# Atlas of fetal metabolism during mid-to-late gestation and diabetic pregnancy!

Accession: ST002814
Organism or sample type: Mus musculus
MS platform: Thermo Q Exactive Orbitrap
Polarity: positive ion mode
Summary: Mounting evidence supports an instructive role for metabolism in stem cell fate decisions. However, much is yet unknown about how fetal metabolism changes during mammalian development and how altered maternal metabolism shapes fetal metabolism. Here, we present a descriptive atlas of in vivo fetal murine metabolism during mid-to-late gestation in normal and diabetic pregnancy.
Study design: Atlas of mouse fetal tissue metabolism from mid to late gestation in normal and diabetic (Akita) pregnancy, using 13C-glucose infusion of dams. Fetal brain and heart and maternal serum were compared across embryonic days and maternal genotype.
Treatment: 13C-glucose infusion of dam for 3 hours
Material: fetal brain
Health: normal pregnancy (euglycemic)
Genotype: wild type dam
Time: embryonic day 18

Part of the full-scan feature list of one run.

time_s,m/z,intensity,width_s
165,196.016,3.4e4,29
165,271.074,3.1e4,38
165,144.927,1.5e4,25
168,144.065,1.8e5,135
168,236.072,6.6e4,246
168,209.068,5.2e4,64
168,159.014,2.3e4,19
168,252.048,2.2e4,57
171,189.123,6.5e4,64
171,115.050,2.9e4,22
171,269.160,2.2e4,32
171,297.144,2.0e4,54
171,261.144,1.6e4,25
171,339.344,1.4e4,13
175,219.133,7.2e4,48
175,212.062,5.9e4,64
175,146.072,5.5e4,57
175,260.159,3.2e4,41
175,269.149,2.9e4,60
175,266.138,1.9e4,45
175,258.169,1.8e4,38
175,506.329,1.3e4,19
178,168.065,1.7e5,29
178,142.086,4.5e4,167
178,304.299,4.2e4,44
178,282.340,3.0e4,19
178,778.534,1.6e4,22
178,387.191,1.6e4,19
178,404.218,1.5e4,16
178,300.200,1.3e4,41
181,286.102,1.2e5,35
181,169.060,9.9e4,45
181,462.150,6.4e4,29
181,309.325,5.8e4,51
181,148.133,4.7e4,32
181,176.091,4.5e4,122
181,377.144,3.6e4,32
181,150.055,2.7e4,29
181,308.084,2.5e4,22
181,99.055,1.4e4,25
181,227.211,1.3e4,74
184,282.299,5.0e4,22
184,224.091,4.3e4,45
184,113.035,3.8e4,35
184,305.085,3.1e4,35
184,168.101,3.1e4,38
184,229.081,3.0e4,32
184,113.071,2.3e4,48
184,240.101,2.3e4,35
184,215.102,2.0e4,116
184,510.352,1.9e4,13
184,164.037,1.8e4,54
184,223.107,1.7e4,32
184,129.066,1.2e4,25
187,206.080,7.2e4,32
187,220.032,6.9e4,48
187,217.118,5.2e4,61
187,154.060,3.9e4,35
187,220.073,2.8e4,57
187,212.108,2.5e4,45
187,178.053,2.0e4,64
187,339.620,1.9e4,38
187,434.037,1.3e4,71
190,312.129,1.2e5,38
190,264.081,4.6e4,35
190,170.081,1.9e4,57
190,232.117,1.9e4,113
190,316.149,1.8e4,45
190,254.101,1.8e4,29
190,415.210,1.5e4,93
190,122.081,1.5e4,116
190,118.068,1.4e4,38
194,220.113,1.9e5,42
194,134.081,1.0e5,32
194,220.154,9.4e4,45
194,212.128,6.6e4,99
194,220.083,6.4e4,48
194,282.230,4.5e4,13
194,227.102,1.7e4,93
194,223.125,1.6e4,35
194,241.092,1.5e4,26
194,330.201,1.2e4,22
194,122.060,1.2e4,64
197,220.106,1.1e5,45
197,175.107,1.9e4,68
197,151.086,1.8e4,113
197,180.087,1.6e4,51
197,224.127,1.4e4,42
200,453.186,1.7e5,38
200,258.073,1.5e5,41
200,324.090,5.0e4,45
200,346.160,1.9e4,42
200,405.198,1.8e4,100
200,480.230,1.4e4,32
200,180.044,1.4e4,51
200,260.071,1.4e4,16
200,231.083,1.3e4,13
200,187.096,1.3e4,16
200,413.336,1.2e4,16
200,107.070,1.1e4,32
